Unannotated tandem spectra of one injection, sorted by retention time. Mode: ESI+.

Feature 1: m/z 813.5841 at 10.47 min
157.100(24)  184.072(100)  207.997(24)  284.810(25)  385.183(24)  389.244(27)  447.285(56)  563.374(36)  621.426(44)  679.468(34)

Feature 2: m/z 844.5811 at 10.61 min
621.434(1)  679.457(1)  841.695(1)  844.582(100)

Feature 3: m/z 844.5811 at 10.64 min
117.091(1)  175.128(1)  183.062(1)  399.212(1)  447.287(1)  505.335(1)  677.448(1)  679.458(1)  844.582(100)

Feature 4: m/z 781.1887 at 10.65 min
73.050(1)  149.041(1)  181.079(1)  184.073(1)  207.034(1)  223.061(3)  224.062(1)  225.043(2)  225.060(2)  226.041(2)  281.054(2)  282.050(1)  285.007(3)  286.006(2)  287.003(1)  297.077(1)  299.063(2)  300.062(1)  301.058(2)  341.015(2)  355.068(6)  356.069(5)  357.064(8)  358.064(1)  359.025(3)  360.027(2)  361.023(2)  371.102(3)  372.097(2)  373.095(3)  429.088(2)  431.082(1)  447.117(1)  505.105(1)  779.498(1)  781.189(100)

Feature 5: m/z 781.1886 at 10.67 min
73.053(3)  149.053(2)  169.053(2)  184.071(3)  223.063(6)  224.063(2)  225.043(2)  226.043(2)  267.997(2)  281.048(2)  285.011(3)  286.011(2)  287.005(3)  299.059(6)  300.059(4)  301.059(2)  342.019(2)  343.020(2)  355.068(14)  356.068(11)  357.065(14)  358.067(7)  359.026(4)  360.030(2)  361.025(6)  362.025(2)  372.093(4)  373.091(2)  374.100(2)  429.090(2)  430.083(2)  431.079(2)  432.088(2)  447.117(2)  453.234(2)  781.189(100)

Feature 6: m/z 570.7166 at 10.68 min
121.064(4)  137.058(3)  179.066(3)  181.081(2)  193.079(4)  197.076(6)  209.079(3)  225.071(4)  251.121(3)  255.118(3)  265.104(3)  323.142(3)  361.163(2)  570.717(100)

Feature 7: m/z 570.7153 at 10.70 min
107.968(2)  179.065(3)  181.082(4)  193.081(3)  209.076(3)  237.110(3)  251.127(3)  295.151(2)  567.634(2)  570.715(100)

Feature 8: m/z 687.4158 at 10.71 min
123.047(4)  137.060(3)  179.101(3)  193.085(4)  195.096(3)  684.444(2)  685.441(32)  685.530(5)  685.565(5)  687.415(100)

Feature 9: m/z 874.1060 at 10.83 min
99.082(2)  209.075(2)  217.101(1)  389.251(1)  505.352(2)  621.411(1)  872.598(6)  874.106(100)

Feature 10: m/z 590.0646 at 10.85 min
109.103(3)  181.086(4)  194.095(3)  197.075(3)  211.092(3)  237.108(3)  255.113(3)  293.132(3)  295.148(3)  307.151(3)  310.317(3)  326.171(3)  529.434(2)  531.458(4)  587.399(4)  587.435(4)  587.499(6)  587.550(22)  588.502(7)  588.547(15)  590.062(100)

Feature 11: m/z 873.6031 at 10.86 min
237.106(1)  239.124(1)  447.299(1)  873.603(100)

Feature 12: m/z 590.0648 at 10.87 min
109.102(3)  123.040(6)  137.058(2)  181.083(3)  193.081(3)  195.099(3)  197.074(4)  237.110(4)  255.119(5)  310.307(4)  329.151(2)  349.167(2)  423.174(2)  447.295(2)  505.331(3)  587.395(2)  587.492(5)  587.550(21)  588.502(4)  588.551(14)  590.065(100)

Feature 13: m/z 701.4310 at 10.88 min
123.081(8)  195.094(6)  197.077(8)  207.095(5)  209.079(7)  221.114(5)  269.139(6)  355.071(4)  365.115(4)  698.969(4)  699.545(5)  701.429(100)

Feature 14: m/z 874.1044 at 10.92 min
389.251(1)  505.335(1)  621.414(1)  737.500(1)  872.604(1)  874.104(100)

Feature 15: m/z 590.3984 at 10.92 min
123.043(2)  123.079(1)  165.085(1)  181.080(2)  193.078(2)  195.098(1)  211.092(1)  253.104(1)  310.306(3)  329.155(2)  341.153(1)  363.175(1)  587.350(1)  587.412(2)  587.499(5)  587.556(11)  588.431(1)  588.551(5)  590.397(100)

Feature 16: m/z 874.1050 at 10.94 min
389.253(1)  505.330(1)  563.373(1)  621.417(1)  872.585(1)  874.104(100)

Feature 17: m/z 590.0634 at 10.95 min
123.043(3)  179.105(1)  193.082(1)  255.119(1)  310.304(2)  335.186(1)  489.355(1)  587.413(1)  587.544(11)  588.505(2)  588.554(5)  590.063(100)

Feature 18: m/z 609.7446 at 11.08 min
107.968(1)  123.043(5)  137.059(2)  177.087(3)  197.076(2)  209.082(2)  221.075(2)  223.092(2)  237.110(2)  251.124(2)  265.144(2)  282.274(2)  283.257(2)  295.147(2)  307.154(2)  323.143(1)  325.162(2)  327.325(2)  368.175(2)  607.338(3)  607.418(3)  609.745(100)

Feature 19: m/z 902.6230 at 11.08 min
621.416(2)  737.498(2)  902.622(100)

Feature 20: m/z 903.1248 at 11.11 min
181.083(1)  233.166(1)  505.338(1)  563.375(1)  737.496(1)  853.587(1)  901.603(1)  903.125(100)

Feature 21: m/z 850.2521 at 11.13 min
123.044(4)  147.065(3)  149.043(4)  167.056(3)  223.062(18)  224.062(6)  225.039(6)  239.095(6)  267.001(4)  281.049(17)  282.052(3)  285.008(16)  286.005(3)  287.008(3)  297.080(11)  299.062(23)  300.059(8)  301.057(4)  341.015(18)  342.014(5)  355.067(100)  356.069(36)  357.070(13)  358.067(4)  359.026(29)  360.025(6)  361.025(4)  371.098(35)  372.099(18)  373.096(8)  415.035(6)  429.085(23)  430.085(11)  431.087(7)  445.117(9)  446.116(3)

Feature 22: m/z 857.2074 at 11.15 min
123.042(3)  191.065(3)  299.059(3)  301.054(4)  342.016(3)  355.066(4)  356.067(4)  357.065(6)  358.063(3)  359.056(3)  430.092(3)  432.088(3)  855.205(100)  857.205(58)

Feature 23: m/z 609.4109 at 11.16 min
123.040(1)  197.077(1)  209.077(1)  217.109(1)  235.126(1)  237.107(1)  255.153(1)  269.134(1)  279.112(1)  283.262(1)  293.136(1)  310.304(1)  311.149(1)  389.242(1)  438.285(1)  447.292(1)  448.291(1)  505.338(1)  604.035(1)  606.430(1)  606.695(1)  607.401(1)  609.411(100)

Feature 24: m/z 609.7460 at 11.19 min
123.040(1)  137.055(1)  179.065(1)  193.082(1)  209.077(1)  283.260(1)  293.137(1)  313.190(1)  380.740(1)  389.252(1)  438.297(1)  447.290(1)  606.177(1)  606.692(1)  607.344(1)  607.406(1)  607.691(1)  609.746(100)

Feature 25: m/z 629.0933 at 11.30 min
123.042(4)  165.056(2)  179.066(3)  197.074(3)  211.092(4)  217.110(2)  235.127(2)  237.107(2)  251.124(2)  253.101(2)  283.111(2)  295.147(2)  300.061(2)  323.150(3)  329.152(3)  355.071(2)  355.172(2)  397.218(2)  505.339(2)  571.498(2)  626.313(3)  626.390(5)  626.433(3)  626.931(2)  627.296(2)  627.346(3)  627.540(5)  629.093(100)

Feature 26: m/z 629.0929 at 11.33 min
123.042(3)  137.059(1)  181.083(1)  195.100(1)  209.079(1)  209.114(1)  217.102(1)  221.116(1)  223.058(1)  235.128(1)  269.139(1)  295.120(1)  295.149(1)  323.142(1)  351.724(1)  385.172(1)  389.251(2)  409.773(1)  505.337(1)  563.383(1)  571.497(1)  626.327(1)  626.382(1)  627.288(1)  627.477(1)  627.523(1)  629.094(100)

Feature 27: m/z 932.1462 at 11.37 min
603.523(1)  679.460(1)  930.642(2)  932.146(100)

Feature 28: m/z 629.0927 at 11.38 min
123.040(1)  181.080(1)  217.103(1)  255.118(1)  299.057(1)  351.223(1)  380.246(1)  409.262(1)  467.304(1)  467.814(1)  621.423(1)  626.413(1)  627.298(1)  627.409(1)  627.494(1)  629.094(100)

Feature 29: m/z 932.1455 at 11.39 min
117.088(1)  186.122(2)  302.704(1)  603.531(2)  604.537(1)  930.637(2)  932.147(100)

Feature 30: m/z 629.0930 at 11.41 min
123.043(1)  193.081(1)  389.245(1)  409.269(1)  447.290(1)  496.328(1)  563.378(1)  626.318(1)  626.394(1)  629.093(100)

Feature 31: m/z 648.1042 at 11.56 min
195.099(2)  197.076(3)  209.075(3)  217.103(2)  255.078(2)  311.142(3)  329.160(2)  341.154(2)  389.298(2)  628.760(2)  644.534(2)  645.459(2)  646.540(2)  648.107(100)

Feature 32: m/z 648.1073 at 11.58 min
123.044(1)  163.073(1)  197.118(1)  237.109(2)  285.124(1)  293.135(1)  409.768(1)  585.554(1)  621.436(1)  645.506(2)  646.542(2)  648.106(100)

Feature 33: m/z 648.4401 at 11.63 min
123.043(1)  177.086(1)  311.143(1)  329.152(1)  342.222(1)  400.265(1)  409.267(1)  438.288(1)  496.322(1)  505.336(1)  621.425(1)  645.504(1)  645.553(1)  648.441(100)

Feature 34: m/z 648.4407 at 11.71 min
438.286(1)  505.332(1)  648.441(100)

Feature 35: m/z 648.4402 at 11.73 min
389.244(1)  447.290(1)  648.441(100)

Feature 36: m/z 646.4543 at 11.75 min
123.041(65)  157.105(54)  175.132(55)  181.085(56)  251.122(57)  295.149(69)  329.148(59)  380.243(62)  389.247(67)  438.282(92)  447.293(78)  467.307(62)  496.331(68)  505.344(76)  621.421(100)  643.528(83)  643.568(96)  644.557(61)

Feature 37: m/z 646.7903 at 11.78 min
123.043(67)  175.130(58)  181.084(67)  209.082(84)  251.086(56)  307.153(58)  329.153(96)  371.238(85)  389.248(64)  409.263(89)  438.284(79)  447.293(89)  458.295(54)  467.305(84)  467.814(56)  496.331(63)  525.353(70)  563.382(100)  621.412(77)  642.917(53)  643.564(63)

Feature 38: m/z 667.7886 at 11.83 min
123.038(3)  205.084(2)  209.079(3)  221.116(2)  223.091(2)  233.080(2)  237.107(3)  252.089(2)  263.157(2)  279.115(4)  293.136(2)  295.147(3)  309.127(2)  311.140(2)  311.289(6)  312.296(3)  323.142(5)  648.102(12)  648.440(12)  648.501(3)  648.773(5)  664.435(3)  667.789(100)

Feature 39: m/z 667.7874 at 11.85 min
123.041(1)  162.992(1)  193.083(2)  195.097(1)  209.078(2)  221.113(1)  251.124(1)  255.117(1)  307.150(2)  311.294(3)  329.161(1)  648.118(2)  648.438(2)  648.771(3)  664.461(1)  664.503(2)  665.324(2)  665.401(1)  667.788(100)

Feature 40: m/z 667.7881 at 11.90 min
123.044(2)  137.059(1)  193.085(1)  197.075(1)  209.076(1)  211.091(1)  223.089(1)  237.109(1)  277.140(1)  311.291(2)  335.183(1)  341.155(1)  381.191(1)  409.264(1)  447.299(1)  459.340(1)  467.806(1)  496.325(1)  505.338(1)  621.409(1)  648.106(1)  648.447(1)  665.397(1)  665.447(1)  665.516(1)  665.568(1)  667.787(100)

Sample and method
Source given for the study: food metagenome
Mass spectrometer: maXis
Run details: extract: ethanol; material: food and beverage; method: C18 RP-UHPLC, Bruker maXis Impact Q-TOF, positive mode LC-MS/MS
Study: Global Foodomics dataset 3500
Tags: food
